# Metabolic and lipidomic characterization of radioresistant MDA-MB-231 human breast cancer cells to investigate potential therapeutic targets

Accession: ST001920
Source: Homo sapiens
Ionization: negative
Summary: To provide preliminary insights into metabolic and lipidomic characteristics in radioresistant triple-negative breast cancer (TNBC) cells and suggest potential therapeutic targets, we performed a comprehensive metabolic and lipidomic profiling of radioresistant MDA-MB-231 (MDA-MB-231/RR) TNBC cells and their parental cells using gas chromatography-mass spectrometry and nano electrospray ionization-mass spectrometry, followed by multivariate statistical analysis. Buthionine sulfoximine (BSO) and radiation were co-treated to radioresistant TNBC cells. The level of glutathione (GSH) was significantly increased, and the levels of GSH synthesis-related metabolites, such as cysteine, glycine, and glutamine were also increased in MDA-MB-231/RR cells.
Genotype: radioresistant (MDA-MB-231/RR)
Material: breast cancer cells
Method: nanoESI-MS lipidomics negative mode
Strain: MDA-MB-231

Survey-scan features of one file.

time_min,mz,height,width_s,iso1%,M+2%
1.35,568.1,6.6e3,6,51,-
1.35,748.6,6.3e3,7,49,-
1.35,789.6,5.9e3,5,-,-
1.35,863.7,3.9e3,5,66,-
1.35,624.1,3.7e3,6,-,-
1.35,588.9,3.7e3,10,-,-
1.35,776.6,3.5e3,6,-,-
1.35,883.5,3.2e3,5,-,-
1.35,721.6,3.0e3,2,-,-
1.35,1037.7,2.9e3,13,-,-
1.35,559.1,6.8e3,8,-,-
1.35,809.0,6.0e3,10,-,-
1.35,614.1,5.9e3,8,-,-
1.35,567.9,5.0e3,1,-,-
1.35,886.6,4.9e3,3,-,-
1.35,549.7,3.4e3,2,-,-
1.35,750.6,3.4e3,5,71,-
1.35,773.5,3.1e3,1,-,-
1.35,744.5,2.9e3,8,-,-
1.35,605.3,2.8e3,12,-,-
1.35,589.9,5.1e3,3,-,-
1.35,576.0,5.0e3,4,-,-
1.35,833.5,4.9e3,6,-,-
1.35,640.2,3.5e3,4,-,-
1.35,598.6,3.1e3,1,-,-
1.35,777.5,2.9e3,4,-,-
1.35,745.6,2.9e3,7,-,-
1.35,596.6,5.3e3,2,-,-
1.35,579.1,5.0e3,3,-,-
1.35,1067.2,3.6e3,2,-,-
1.35,1041.6,3.0e3,1,-,-
1.35,618.4,2.9e3,1,-,-
1.36,596.1,7.2e3,5,-,-
1.36,593.1,3.8e3,4,-,-
1.36,831.8,3.5e3,3,-,-
1.36,1089.4,3.2e3,3,-,-
1.36,549.0,3.1e3,4,-,-
1.36,1039.9,3.0e3,13,-,-
1.36,634.3,3.0e3,2,-,-
1.36,790.4,5.4e3,13,44,-
1.36,537.7,4.5e3,1,-,-
1.36,551.9,3.7e3,14,-,-
1.36,1086.0,3.2e3,15,63,-
1.36,511.4,3.1e3,2,-,-
1.36,538.2,5.5e3,16,-,-
1.36,557.7,4.3e3,11,-,-
1.36,834.1,4.1e3,17,74,-
1.36,1064.7,3.9e3,11,-,-
1.36,762.4,3.8e3,5,-,-
1.36,806.1,3.8e3,6,-,-
1.36,560.9,6.6e3,5,-,-
1.36,616.5,5.7e3,1,48,-
1.36,784.4,4.5e3,7,-,-
1.36,835.5,4.4e3,8,-,-
1.36,534.3,4.0e3,4,-,-
1.36,757.7,3.1e3,2,-,-
1.36,1042.5,3.0e3,2,-,-
1.36,637.4,2.9e3,5,-,-
1.36,1059.5,2.8e3,3,-,-
1.36,818.4,5.8e3,6,-,-
1.36,1062.6,3.7e3,8,-,-
1.36,721.5,2.9e3,4,-,-
1.36,659.0,2.8e3,6,63,-
1.37,608.1,7.1e3,13,-,-
1.37,509.0,4.5e3,11,-,-
1.37,618.0,3.6e3,7,-,-
1.37,759.8,6.4e3,3,-,-
1.37,785.1,6.0e3,1,-,-
1.37,615.9,5.5e3,1,-,-
1.37,575.6,3.7e3,4,-,-
1.37,816.5,3.3e3,6,-,-
1.37,561.6,5.6e3,3,-,-
1.37,587.8,5.5e3,6,-,-
1.37,844.6,2.9e3,3,-,-
1.37,606.7,6.4e3,2,-,-
1.37,558.3,5.4e3,8,-,-
1.37,718.7,5.4e3,2,-,-
1.37,581.1,4.0e3,10,-,-
1.37,722.5,3.5e3,4,-,-
1.37,792.5,3.4e3,4,81,-
1.37,774.8,3.0e3,2,-,-
1.37,602.0,2.8e3,7,-,-
1.37,596.1,6.9e3,6,-,-
1.37,582.3,6.2e3,4,-,-
1.37,863.6,4.8e3,3,57,-
1.37,1038.5,4.5e3,2,-,-
1.37,598.2,4.3e3,9,-,-
1.37,556.5,4.2e3,4,-,-
1.37,641.8,3.2e3,10,-,-
1.38,608.6,6.1e3,1,-,-
1.38,1040.9,3.3e3,2,-,-
1.38,577.7,5.7e3,4,-,-
1.38,775.6,5.0e3,5,57,-
1.38,759.1,4.6e3,8,-,-
1.38,807.3,5.6e3,1,-,-
1.38,556.7,4.8e3,11,-,-
1.38,551.2,3.9e3,13,-,-
1.38,774.4,3.3e3,9,-,-
1.38,568.4,5.8e3,2,-,-
1.38,558.5,5.1e3,1,-,-
1.38,748.5,4.7e3,4,73,-
1.38,1040.6,3.0e3,1,103,-
1.39,718.5,6.7e3,5,73,-
1.39,509.0,4.9e3,8,-,-
1.39,581.9,4.5e3,1,-,-
1.39,626.2,3.0e3,4,-,-
1.39,1029.6,2.8e3,3,-,-
1.39,831.4,4.5e3,8,-,-
1.39,592.8,2.9e3,2,-,-
1.39,583.6,6.4e3,2,-,-
1.39,540.2,4.3e3,8,-,-
1.39,578.7,4.0e3,2,-,-
1.39,759.8,6.5e3,1,-,-
1.39,590.0,5.3e3,10,-,-
1.39,747.8,4.8e3,1,-,-
1.39,511.1,4.8e3,8,-,-
1.39,834.4,3.6e3,9,-,-
1.39,600.4,3.5e3,2,-,-
1.39,1040.5,3.3e3,10,-,-
1.39,511.4,3.0e3,1,-,-
1.39,583.2,6.8e3,13,-,-
1.39,606.8,6.7e3,1,-,-
1.39,593.5,4.8e3,3,-,-
1.39,549.2,3.4e3,6,-,-
1.39,1040.0,3.2e3,2,-,-
1.39,792.6,2.8e3,1,-,-
1.40,536.4,6.5e3,6,-,-
1.40,611.3,5.8e3,2,-,-
1.40,579.1,5.4e3,6,-,-
1.40,758.2,4.7e3,3,-,-
1.40,588.3,4.5e3,6,-,-
1.40,835.1,4.0e3,3,-,-
1.40,1040.4,3.6e3,5,-,-
1.40,1058.3,3.3e3,1,-,-
1.40,510.2,3.0e3,15,-,-
1.40,716.5,2.9e3,8,-,-
1.40,861.6,2.9e3,3,79,-
1.40,606.9,6.6e3,8,-,-
1.40,766.5,3.6e3,5,-,-
1.40,635.2,3.1e3,8,-,-
1.40,833.1,3.0e3,3,-,-
1.40,592.2,6.0e3,3,-,-
1.40,790.2,5.6e3,4,62,-
1.40,634.0,4.5e3,4,-,-
1.40,1067.5,3.6e3,5,-,-
1.40,836.5,3.2e3,2,-,-
1.40,555.1,3.0e3,4,-,-
1.40,820.5,2.9e3,6,-,-
1.40,1088.0,2.8e3,6,87,-
1.40,1064.8,3.0e3,7,-,-
1.40,554.3,2.8e3,4,-,-
1.40,809.3,4.5e3,4,-,-
1.40,1090.5,3.3e3,4,64,-
1.40,1030.4,3.1e3,8,-,-
1.40,624.2,2.9e3,7,-,-
1.40,1053.7,2.8e3,2,-,-
1.41,607.3,6.2e3,1,-,-
1.41,582.1,5.8e3,2,-,-
1.41,759.4,5.8e3,6,-,-
1.41,538.1,5.2e3,10,-,-
1.41,747.4,4.7e3,1,-,-
1.41,630.7,4.4e3,7,-,-
1.41,606.1,4.2e3,4,-,-
1.41,1065.8,3.7e3,22,-,-
1.41,1050.3,3.1e3,1,-,-
1.41,1014.4,2.9e3,10,-,-
1.41,561.0,6.9e3,4,-,-
1.41,806.9,5.2e3,5,-,-
1.41,758.1,4.7e3,11,-,-
1.41,819.4,4.6e3,6,51,-
1.41,576.7,3.6e3,2,-,-
1.41,792.4,3.3e3,5,-,-
1.41,656.3,2.9e3,5,-,-
1.41,887.6,4.8e3,4,-,-
1.41,805.7,4.2e3,4,-,-
1.41,1061.7,3.7e3,3,-,-
1.41,618.3,3.5e3,3,-,-
1.41,864.5,3.4e3,5,-,-
1.41,1012.5,3.2e3,5,-,-
1.41,641.1,3.1e3,11,-,-
1.41,638.1,3.0e3,9,-,-
1.41,623.9,2.8e3,3,-,-
1.41,595.1,6.6e3,7,-,-
1.41,590.1,6.0e3,6,-,-
1.41,580.2,5.1e3,8,-,-
1.41,835.6,4.4e3,9,-,-
1.41,613.6,4.0e3,3,-,-
1.41,744.6,3.1e3,9,-,-
1.41,773.5,3.0e3,5,-,-
1.41,1083.8,2.9e3,3,-,-
1.42,785.0,6.9e3,7,-,-
1.42,818.4,6.8e3,7,-,-
1.42,580.2,6.6e3,9,-,-
1.42,568.1,5.8e3,3,-,-
1.42,766.5,4.5e3,2,-,-
1.42,834.7,4.1e3,3,-,-
1.42,775.4,3.4e3,4,-,-
1.42,604.5,2.9e3,6,-,-
1.42,614.1,6.9e3,6,-,-
1.42,583.3,6.6e3,1,-,-
